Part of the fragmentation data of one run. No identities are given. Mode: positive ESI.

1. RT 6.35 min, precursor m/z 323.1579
strong (>30%): 180.063 323.154
medium (5-30%): 166.083
weak (<5%): 137.096 223.093 259.169 263.162 277.179 291.156 305.172

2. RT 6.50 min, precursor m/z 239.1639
strong (>30%): 221.153 239.161
medium (5-30%): 95.049 151.111 161.132 179.106 179.143 185.132 203.142 221.117

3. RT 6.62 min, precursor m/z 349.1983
strong (>30%): 257.189 349.197
medium (5-30%): 285.184 331.189
weak (<5%): 171.116 173.132 217.122 239.179 289.141 303.194

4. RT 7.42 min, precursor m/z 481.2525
strong (>30%): 279.131
medium (5-30%): 195.099 225.109
weak (<5%): 123.042 195.063 209.079 237.111 251.125 309.128 421.218

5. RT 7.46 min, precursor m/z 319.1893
strong (>30%): 319.187
weak (<5%): 245.190 255.174 259.132 259.169 273.185 283.168 301.143 301.178 301.215

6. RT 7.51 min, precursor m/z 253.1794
strong (>30%): 235.169 253.176
medium (5-30%): 123.080 133.101 137.096 151.112 189.164 193.122 217.158 235.133

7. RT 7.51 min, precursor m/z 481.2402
strong (>30%): 481.237
medium (5-30%): 193.083 209.078 223.095 237.109 251.124 267.120 293.133 323.147 363.215

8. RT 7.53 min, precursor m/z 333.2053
strong (>30%): 333.203
medium (5-30%): 173.132 287.199 315.194
weak (<5%): 189.164 217.158 241.195 259.205 269.190 315.157

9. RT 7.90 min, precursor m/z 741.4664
strong (>30%): 741.471
medium (5-30%): 135.153 142.159 214.247 334.124 394.771 486.045 641.364 663.432 681.430

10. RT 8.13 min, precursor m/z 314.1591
strong (>30%): 95.085 165.091 180.114 219.138 254.162

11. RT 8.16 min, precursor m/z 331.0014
strong (>30%): 98.984
medium (5-30%): 109.101 116.995 174.992 176.989 203.106 271.166 285.183 313.179 313.215

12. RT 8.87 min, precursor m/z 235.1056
strong (>30%): 151.039 235.106
medium (5-30%): 111.053
weak (<5%): 152.042

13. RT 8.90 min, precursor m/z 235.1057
strong (>30%): 151.039 235.106
medium (5-30%): 111.053
weak (<5%): 152.042

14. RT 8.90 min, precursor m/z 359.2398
strong (>30%): 359.245
weak (<5%): 95.085 109.101 121.101 251.091 299.199 301.142 341.173 341.210 341.247

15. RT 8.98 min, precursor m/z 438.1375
strong (>30%): 410.116 415.121 433.132
medium (5-30%): 335.170 392.105 397.109 438.137
weak (<5%): 274.112 275.120 373.084

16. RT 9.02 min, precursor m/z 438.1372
strong (>30%): 410.116 415.122 433.133
medium (5-30%): 219.055 233.073 275.120 354.069 392.105 397.110 438.139

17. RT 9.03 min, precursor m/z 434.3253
strong (>30%): 112.112 416.316
medium (5-30%): 177.127 398.306 406.122
weak (<5%): 109.101 266.213 284.223 374.238 429.657

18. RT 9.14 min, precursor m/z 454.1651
strong (>30%): 313.273
medium (5-30%): 109.101 314.109 335.218 344.123 408.134 426.142 431.150
weak (<5%): 95.085 391.242

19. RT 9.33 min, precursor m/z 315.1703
strong (>30%): 154.108 170.085 315.170
weak (<5%): 114.961 147.080 153.102 181.086 186.165 187.111 269.189

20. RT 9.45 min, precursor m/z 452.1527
strong (>30%): 424.131 429.137 447.148
medium (5-30%): 289.136 319.199 406.120 411.124 452.154
weak (<5%): 247.089 368.084

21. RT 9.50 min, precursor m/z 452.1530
strong (>30%): 424.132 429.137 447.148
medium (5-30%): 233.072 247.091 289.136 327.046 406.120 411.125 452.153

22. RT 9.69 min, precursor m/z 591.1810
strong (>30%): 95.085 193.085 263.161 275.163 291.157 317.208 325.211 337.164 347.217 389.227

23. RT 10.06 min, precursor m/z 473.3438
strong (>30%): 473.343
medium (5-30%): 473.285

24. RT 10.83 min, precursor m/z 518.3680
strong (>30%): 517.368 518.372
medium (5-30%): 517.419 518.425

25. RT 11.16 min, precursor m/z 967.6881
strong (>30%): 967.685
weak (<5%): 180.162 188.882 188.898 295.280 401.849 407.114 574.263 662.669 702.476

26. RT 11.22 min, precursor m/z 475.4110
strong (>30%): 363.198 417.369 475.417
medium (5-30%): 306.133 362.195 419.261
weak (<5%): 307.136 335.141 361.192 405.218

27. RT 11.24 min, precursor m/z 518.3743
strong (>30%): 518.367
medium (5-30%): 361.189 417.252

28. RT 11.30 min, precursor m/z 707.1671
strong (>30%): 707.168
medium (5-30%): 182.971 197.077 211.092 252.164 423.196 519.362 533.378 539.208
weak (<5%): 95.119

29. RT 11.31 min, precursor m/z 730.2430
strong (>30%): 70.946 152.020 157.200 170.061 182.838 409.138 492.941 575.205 620.599 666.559

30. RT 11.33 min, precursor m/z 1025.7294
strong (>30%): 1025.727
weak (<5%): 85.010 189.867 198.075 393.195 541.068 774.436 777.218 818.197 939.716

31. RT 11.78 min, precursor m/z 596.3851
strong (>30%): 439.201
medium (5-30%): 173.787 177.024 312.326 349.335 375.100 383.142 495.263 551.319 561.673

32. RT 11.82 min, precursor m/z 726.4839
strong (>30%): 513.238 569.300 625.361
medium (5-30%): 194.026 457.175 535.294 537.277 591.359 593.331 647.417

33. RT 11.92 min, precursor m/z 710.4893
strong (>30%): 497.243 535.295 553.305 591.357 647.419
medium (5-30%): 276.268 479.232 495.264 609.370
weak (<5%): 551.322

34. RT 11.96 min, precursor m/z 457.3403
strong (>30%): 120.966 233.091 345.215
medium (5-30%): 171.014 251.102 274.117 363.225
weak (<5%): 138.975 239.111 386.245

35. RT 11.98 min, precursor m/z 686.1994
strong (>30%): 91.057 167.055 239.094 357.065 359.028 360.027 361.026
medium (5-30%): 225.042 241.091 299.060

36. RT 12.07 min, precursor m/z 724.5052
strong (>30%): 549.311 605.373 661.435
medium (5-30%): 493.249 495.266 551.325
weak (<5%): 171.938 283.273 607.392 694.950

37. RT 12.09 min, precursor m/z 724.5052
strong (>30%): 549.311 605.374 661.437
medium (5-30%): 493.247 495.265 511.259 551.328 567.319 623.373
weak (<5%): 605.458

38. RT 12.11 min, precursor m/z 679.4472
strong (>30%): 439.202 493.249 495.264 511.259 549.310 567.323 605.373
medium (5-30%): 455.195 661.424 679.453

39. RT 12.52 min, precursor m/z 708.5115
strong (>30%): 495.264 551.327 607.388
medium (5-30%): 439.199 663.443
weak (<5%): 95.084 543.061 598.008 600.861 601.215

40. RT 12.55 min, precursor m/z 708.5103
strong (>30%): 495.264 551.327 607.389
medium (5-30%): 439.196 663.440
weak (<5%): 139.028 170.946 183.196 356.030 641.985

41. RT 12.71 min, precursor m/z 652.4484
strong (>30%): 495.265 551.327
medium (5-30%): 439.203 607.390

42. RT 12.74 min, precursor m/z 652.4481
strong (>30%): 495.265 551.327
medium (5-30%): 63.094 439.204 607.393
weak (<5%): 150.136 297.284 391.058 400.073 493.095

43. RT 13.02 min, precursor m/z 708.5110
strong (>30%): 495.264 551.326 607.390
medium (5-30%): 105.012 387.915 439.200
weak (<5%): 69.972 156.951 197.226 238.932

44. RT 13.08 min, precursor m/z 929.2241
strong (>30%): 929.221
medium (5-30%): 58.985 91.985 163.933 200.997 212.840 213.204 277.030 661.599 694.912

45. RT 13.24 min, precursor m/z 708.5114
strong (>30%): 495.264 551.327
medium (5-30%): 439.202 607.389
weak (<5%): 227.201 251.155 386.307 567.754 577.492 631.860

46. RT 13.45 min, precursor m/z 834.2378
strong (>30%): 167.055 239.095 299.061 300.062 301.059 355.069 356.070 357.068 359.028 361.026

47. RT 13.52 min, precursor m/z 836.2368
strong (>30%): 167.055 239.094 240.095 241.092 299.061 300.061 301.059 355.069 356.069 357.067

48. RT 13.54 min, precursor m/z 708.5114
strong (>30%): 495.264 551.326
medium (5-30%): 439.203 607.389
weak (<5%): 64.090 95.022 107.916 186.847 220.919 634.772

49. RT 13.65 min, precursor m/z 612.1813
strong (>30%): 91.057 167.055 239.094 241.092 299.061 301.059 355.069 356.070 357.067
medium (5-30%): 285.009

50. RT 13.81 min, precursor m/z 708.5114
strong (>30%): 495.264 551.327 607.390
medium (5-30%): 439.201 663.447
weak (<5%): 205.144 220.897 330.219 660.376 674.034

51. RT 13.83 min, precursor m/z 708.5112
strong (>30%): 495.265 551.327 607.390
medium (5-30%): 439.202
weak (<5%): 134.122 161.901 432.917 478.943 495.331 677.529

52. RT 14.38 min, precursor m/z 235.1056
strong (>30%): 151.039 235.106
medium (5-30%): 111.053
weak (<5%): 113.963 131.974 133.101 175.112 211.927 217.124 217.159

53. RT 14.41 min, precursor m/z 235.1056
strong (>30%): 151.039 235.106
medium (5-30%): 111.053
weak (<5%): 113.963 131.974 175.111 193.121 217.121 217.159 229.928

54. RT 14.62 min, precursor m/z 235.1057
strong (>30%): 151.039 235.106
medium (5-30%): 111.053
weak (<5%): 113.964 131.975 175.112 179.106 211.929 217.122 217.159

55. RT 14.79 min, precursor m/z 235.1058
strong (>30%): 151.039 235.106
medium (5-30%): 111.053
weak (<5%): 131.973 175.147 179.106 193.122 211.927 217.121 217.158

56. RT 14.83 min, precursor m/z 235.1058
strong (>30%): 151.039 235.106
medium (5-30%): 111.053
weak (<5%): 131.974 175.111 177.127 189.127 211.928 217.085 217.158

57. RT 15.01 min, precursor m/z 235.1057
strong (>30%): 151.039 235.106
medium (5-30%): 111.053
weak (<5%): 175.148 189.126 189.162 193.121 217.084 217.122 217.157

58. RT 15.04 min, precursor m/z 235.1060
strong (>30%): 151.039 235.106
medium (5-30%): 111.053
weak (<5%): 175.076 175.111 175.148 189.164 217.085 217.123 217.159

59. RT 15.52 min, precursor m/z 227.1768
strong (>30%): 100.112 209.164 227.175
weak (<5%): 78.108 82.042 115.900 117.139 141.909 148.951 149.993

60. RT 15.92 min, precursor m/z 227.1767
strong (>30%): 100.112 209.164 227.175
weak (<5%): 103.084 117.139 135.999 143.086 149.188 199.075 205.201

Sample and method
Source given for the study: environmental samples
Acquired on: LTQ Orbitrap Elite
Sample: latitude and longitude as deposited: 32.87 N, 117.25 W; material: aerosol; method: LC-MS/MS positive mode, LTQ Orbitrap Elite; setting: coastal air
Project: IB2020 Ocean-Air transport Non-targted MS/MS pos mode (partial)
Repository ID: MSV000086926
